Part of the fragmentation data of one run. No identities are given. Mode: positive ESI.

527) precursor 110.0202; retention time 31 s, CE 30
STRONG (50-100%): 87.0041. MEDIUM (15-50%): 88.0043 77.9989 42.0340. WEAK (0-15%): 97.0097.

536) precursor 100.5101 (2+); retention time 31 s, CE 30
STRONG (50-100%): 88.0044 79.0181 59.0605. MEDIUM (15-50%): 89.0021 98.0078 97.0100. WEAK (0-15%): 70.0129 56.9651 115.9645 138.9803 78.9996 60.0448 55.0544 67.5101.

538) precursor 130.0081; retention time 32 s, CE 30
STRONG (50-100%): 89.9400 107.9507 97.0078 84.0445. MEDIUM (15-50%): 125.9611 78.9972 71.9294 120.0238. WEAK (0-15%): 114.9715 130.0089 72.9374 112.9561 84.0809.

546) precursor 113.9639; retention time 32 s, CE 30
STRONG (50-100%): 72.9373. MEDIUM (15-50%): 90.9479 113.9638. WEAK (0-15%): 90.0008 91.0006 108.9585 99.0061.

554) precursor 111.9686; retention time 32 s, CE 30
STRONG (50-100%): 88.0043. MEDIUM (15-50%): 89.0020 97.0097 42.0339. WEAK (0-15%): 98.0073 78.9990.

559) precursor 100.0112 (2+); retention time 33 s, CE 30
STRONG (50-100%): 88.0043. MEDIUM (15-50%): 89.0020 97.0096 59.0606 115.9644. WEAK (0-15%): 83.0131 71.0495 76.7133 82.1497 148.0960.

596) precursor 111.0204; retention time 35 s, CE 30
STRONG (50-100%): 88.0043 87.0042. MEDIUM (15-50%): 77.9988 42.0340 89.0020 97.0097. WEAK (0-15%): 78.9990 98.0074.

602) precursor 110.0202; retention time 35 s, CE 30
STRONG (50-100%): 87.0042. MEDIUM (15-50%): 77.9989 88.0044 42.0340. WEAK (0-15%): 97.0097.

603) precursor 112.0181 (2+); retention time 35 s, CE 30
STRONG (50-100%): 88.0044 89.0020. MEDIUM (15-50%): 99.5124 97.0097 100.5101. WEAK (0-15%): 98.0074 115.9642 88.5030 133.9749 78.9990 117.9597 90.5070 135.9702 90.0007.

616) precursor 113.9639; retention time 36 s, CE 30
STRONG (50-100%): 72.9373. MEDIUM (15-50%): 90.9478 113.9638. WEAK (0-15%): 90.0009 108.9584 99.0062 91.0007.

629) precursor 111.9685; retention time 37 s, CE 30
STRONG (50-100%): 88.0044. MEDIUM (15-50%): 89.0020 97.0097 42.0340. WEAK (0-15%): 98.0073 78.9990.

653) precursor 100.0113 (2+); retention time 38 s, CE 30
STRONG (50-100%): 82.0140 88.0044. MEDIUM (15-50%): 118.0349 88.5031 89.0021 56.9649 97.0099 87.5345 79.0181. WEAK (0-15%): 115.9644 78.5288 59.9408 79.4979 83.0145.

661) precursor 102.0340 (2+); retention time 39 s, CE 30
STRONG (50-100%): 70.0126 79.0179. MEDIUM (15-50%): 56.9649 81.5206 67.5100 58.5047. WEAK (0-15%): 90.5258 61.0074 90.0283.

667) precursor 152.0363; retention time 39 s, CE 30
STRONG (50-100%): 128.0195. MEDIUM (15-50%): 110.0089 100.0245 129.0207 82.0139 130.0167 86.9928. WEAK (0-15%): 105.0035 68.9823 146.0300 101.0254 111.0099 102.0219 118.0352.

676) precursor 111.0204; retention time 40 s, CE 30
STRONG (50-100%): 88.0044. MEDIUM (15-50%): 87.0042 89.0019 42.0340 97.0097 77.9989. WEAK (0-15%): 100.0116 78.9990 91.0059 100.0247 98.0073 105.0034.

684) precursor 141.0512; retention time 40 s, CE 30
STRONG (50-100%): 113.9639. MEDIUM (15-50%): 116.9725 118.9676 97.9690 100.0246 117.9699 131.9745 56.9424. WEAK (0-15%): 82.0139 117.9799 56.9649 72.9372 118.0351 125.9722.

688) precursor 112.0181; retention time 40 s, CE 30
STRONG (50-100%): 88.0044 89.0020. MEDIUM (15-50%): 42.0339 97.0097. WEAK (0-15%): 100.0113 98.0073 78.9990 91.0060 79.9962 90.0007 79.0180.

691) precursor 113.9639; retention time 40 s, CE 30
STRONG (50-100%): 72.9373 90.9479 113.9639. MEDIUM (15-50%): 90.0009. WEAK (0-15%): 108.9584 91.0007 99.0062 100.0060 44.0496 42.0340.

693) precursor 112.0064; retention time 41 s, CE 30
STRONG (50-100%): 88.0044 89.0020. MEDIUM (15-50%): 42.0340 97.0097 100.0113 98.0073. WEAK (0-15%): 78.9990 79.9964 90.0007 91.0059.

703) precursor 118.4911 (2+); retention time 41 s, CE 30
STRONG (50-100%): 115.9883 72.0809 76.9331 106.9830 171.9326. MEDIUM (15-50%): 115.4889 106.4838 114.9882 105.9829 180.9326 169.9315 170.9329 94.9437 116.9892.

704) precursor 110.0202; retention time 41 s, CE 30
STRONG (50-100%): 87.0041 88.0043. MEDIUM (15-50%): 77.9988 42.0339. WEAK (0-15%): 97.0096 78.9989.

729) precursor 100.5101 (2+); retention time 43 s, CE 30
STRONG (50-100%): 79.0180. MEDIUM (15-50%): 88.0232 70.0127 56.9649 67.5100 59.0605. WEAK (0-15%): 88.0044 89.0024 58.5050 90.5260 55.0544 76.5150 122.2216 82.0140.

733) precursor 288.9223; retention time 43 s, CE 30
STRONG (50-100%): 90.9768. WEAK (0-15%): 220.9354.

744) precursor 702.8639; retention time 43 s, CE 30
STRONG (50-100%): 226.9518. MEDIUM (15-50%): 158.9642. WEAK (0-15%): 90.9767.

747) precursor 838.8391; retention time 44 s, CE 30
STRONG (50-100%): 226.9520. WEAK (0-15%): 362.9276 158.9644 90.9768.

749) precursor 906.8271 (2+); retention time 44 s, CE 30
STRONG (50-100%): 226.9520. MEDIUM (15-50%): 362.9272. WEAK (0-15%): 430.9142 158.9641 294.9396.

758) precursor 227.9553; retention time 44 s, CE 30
STRONG (50-100%): 90.9768.

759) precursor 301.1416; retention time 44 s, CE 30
STRONG (50-100%): 301.1414 164.9209.

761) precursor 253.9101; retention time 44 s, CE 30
STRONG (50-100%): 90.9768. WEAK (0-15%): 184.8893 185.8889.

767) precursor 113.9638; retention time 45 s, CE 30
STRONG (50-100%): 72.9373. MEDIUM (15-50%): 113.9639 90.9478. WEAK (0-15%): 90.0006 91.0009 44.0497.

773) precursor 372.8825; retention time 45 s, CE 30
STRONG (50-100%): 90.9769. WEAK (0-15%): 169.9926 70.0922 149.1890 56.0794 117.9666 334.1812.

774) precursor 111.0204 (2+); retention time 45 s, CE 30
STRONG (50-100%): 87.0042 88.0043. MEDIUM (15-50%): 77.9988 99.5124 89.0020 97.0097 113.9638. WEAK (0-15%): 88.5030 98.5123 131.9744 87.5054 100.5101 115.9642 133.9750.

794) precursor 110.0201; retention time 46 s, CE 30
STRONG (50-100%): 87.0041. MEDIUM (15-50%): 77.9988 88.0043 42.0339. WEAK (0-15%): 97.0096.

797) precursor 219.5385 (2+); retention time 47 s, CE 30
STRONG (50-100%): 174.9689 85.0285. MEDIUM (15-50%): 176.9694 73.0286 97.0285 234.9898 69.0337 127.0391 186.9691. WEAK (0-15%): 61.0285 87.0442 145.0505 99.0445 236.9912.

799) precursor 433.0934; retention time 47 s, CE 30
STRONG (50-100%): 365.1064. WEAK (0-15%): 366.1092 203.0540 150.1648.

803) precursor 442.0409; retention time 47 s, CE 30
STRONG (50-100%): 277.0010. MEDIUM (15-50%): 275.9938 174.9691 216.9802 233.9827 198.9693 215.9725. WEAK (0-15%): 234.9904 186.9691 173.9604 289.0001 257.9821 203.9733 185.9610.

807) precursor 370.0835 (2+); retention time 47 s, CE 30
STRONG (50-100%): 277.0009 85.0285. MEDIUM (15-50%): 397.0422 97.0285 127.0387 145.0500 234.9906. WEAK (0-15%): 279.0016 399.0444 174.9700 216.9805 295.0114 109.0286 277.0362.

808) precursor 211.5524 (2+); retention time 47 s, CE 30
STRONG (50-100%): 158.9967 73.0287 85.0287. MEDIUM (15-50%): 98.9757 119.0177 177.0079 170.9970 131.0180 97.0287 140.0226 200.0449 105.0375 152.0233 170.0345.

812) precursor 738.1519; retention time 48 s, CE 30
STRONG (50-100%): 275.9931 294.0039 277.0005. MEDIUM (15-50%): 233.9827 456.0570. WEAK (0-15%): 397.0453 215.9728 337.0227 257.9829 197.9613 396.0354 289.0020 216.9777 379.0352.

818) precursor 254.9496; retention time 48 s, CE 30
STRONG (50-100%): 213.9225 97.6327 71.9389 97.4807 149.9884 141.4743.

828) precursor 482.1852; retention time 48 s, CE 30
STRONG (50-100%): 183.0632 423.1744 153.9137 267.0015.

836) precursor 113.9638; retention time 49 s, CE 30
STRONG (50-100%): 72.9373 90.9478 113.9639. MEDIUM (15-50%): 108.9584. WEAK (0-15%): 90.0008 44.0496 99.0061.

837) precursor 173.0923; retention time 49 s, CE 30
STRONG (50-100%): 131.9300 149.9406. MEDIUM (15-50%): 90.9033 173.0926. WEAK (0-15%): 148.9777.

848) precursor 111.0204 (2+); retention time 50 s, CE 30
STRONG (50-100%): 87.0042 88.0044. MEDIUM (15-50%): 77.9989 99.5124 113.9639 97.0097. WEAK (0-15%): 89.0020 88.5030 98.5122 87.5056 131.9748 115.9645 100.5101 89.5068.

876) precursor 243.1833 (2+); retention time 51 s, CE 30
STRONG (50-100%): 102.0915. MEDIUM (15-50%): 302.1967 123.1170 62.0602 193.1388. WEAK (0-15%): 243.1833 202.1080 81.0700 424.3067 303.2002 345.2388 103.0950 85.0649 57.0700.

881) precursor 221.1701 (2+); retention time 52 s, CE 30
STRONG (50-100%): 102.0915 258.1704 58.0653 123.1170. MEDIUM (15-50%): 62.0602 221.1701 163.0392 302.1962 81.0699. WEAK (0-15%): 380.2805 259.1735 140.1435 171.1253 124.1204.

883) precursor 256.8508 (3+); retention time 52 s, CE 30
STRONG (50-100%): 102.0914 123.1169 193.1390 202.1075. MEDIUM (15-50%): 302.1963 81.0702 143.0951 345.2391 324.2182 193.6397. WEAK (0-15%): 85.0648 89.4609 120.0208 331.6854.

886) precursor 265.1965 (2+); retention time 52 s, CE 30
STRONG (50-100%): 102.0915 346.2228 123.1170. MEDIUM (15-50%): 146.1177 62.0601 302.1960 265.1957. WEAK (0-15%): 193.1392 215.1524 81.0700 202.1078 164.6099 468.3338 347.2266.

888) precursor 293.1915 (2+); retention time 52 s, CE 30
STRONG (50-100%): 202.1071 102.0915 123.1171 193.1390. MEDIUM (15-50%): 143.0941 302.1979 193.6400 145.0504 270.8397 208.8840 345.2404 324.2159 81.0701. WEAK (0-15%): 128.1077.

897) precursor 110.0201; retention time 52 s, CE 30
STRONG (50-100%): 87.0041. MEDIUM (15-50%): 77.9988 88.0043 42.0339. WEAK (0-15%): 97.0097 96.0094.

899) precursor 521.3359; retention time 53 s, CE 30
STRONG (50-100%): 485.3591. MEDIUM (15-50%): 102.0920. WEAK (0-15%): 486.3661 448.7981 94.0769 92.9102 101.0808.

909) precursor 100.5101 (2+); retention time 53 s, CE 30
STRONG (50-100%): 59.0605 79.0179. MEDIUM (15-50%): 55.0543 63.6961 148.8303 160.3580.

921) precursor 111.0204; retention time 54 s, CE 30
STRONG (50-100%): 87.0041 88.0043. MEDIUM (15-50%): 77.9988 42.0340 89.0020 97.0097. WEAK (0-15%): 111.0204 94.0120 98.0074 78.9989.

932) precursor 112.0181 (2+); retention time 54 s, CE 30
STRONG (50-100%): 88.0044 89.0021. MEDIUM (15-50%): 99.5124 97.0097 88.5030 100.5101 98.0074. WEAK (0-15%): 115.9643 133.9747 117.9598 78.9989 90.0008 90.5072 79.4977.

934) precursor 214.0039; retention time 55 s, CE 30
STRONG (50-100%): 114.9722 170.1579 103.2950 54.2644.

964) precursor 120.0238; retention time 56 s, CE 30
STRONG (50-100%): 120.0239. MEDIUM (15-50%): 45.9433.

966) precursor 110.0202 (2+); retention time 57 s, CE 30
STRONG (50-100%): 87.0041 77.9988. MEDIUM (15-50%): 89.5068 98.5121 113.9638 88.0043 131.9744. WEAK (0-15%): 99.5123 110.0202 87.5054 94.0119 154.9905 97.0097 85.0067.

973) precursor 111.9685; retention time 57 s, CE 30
STRONG (50-100%): 88.0044. MEDIUM (15-50%): 89.0021 97.0097 42.0340. WEAK (0-15%): 98.0074 78.9991.

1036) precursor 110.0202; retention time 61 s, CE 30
STRONG (50-100%): 87.0041 77.9988. MEDIUM (15-50%): 88.0043 42.0339. WEAK (0-15%): 110.0201 98.0145 97.0096.

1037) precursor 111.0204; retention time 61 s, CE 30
STRONG (50-100%): 87.0042 88.0043. MEDIUM (15-50%): 77.9989 42.0340. WEAK (0-15%): 89.0021 97.0097 78.9990.

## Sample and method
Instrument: Thermo Orbitrap Exploris 120
Group: psychrophile
Method: positive ion mode
Treatment: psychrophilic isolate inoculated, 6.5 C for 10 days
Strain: isolate A40
Material: sterilized milk culture
Sample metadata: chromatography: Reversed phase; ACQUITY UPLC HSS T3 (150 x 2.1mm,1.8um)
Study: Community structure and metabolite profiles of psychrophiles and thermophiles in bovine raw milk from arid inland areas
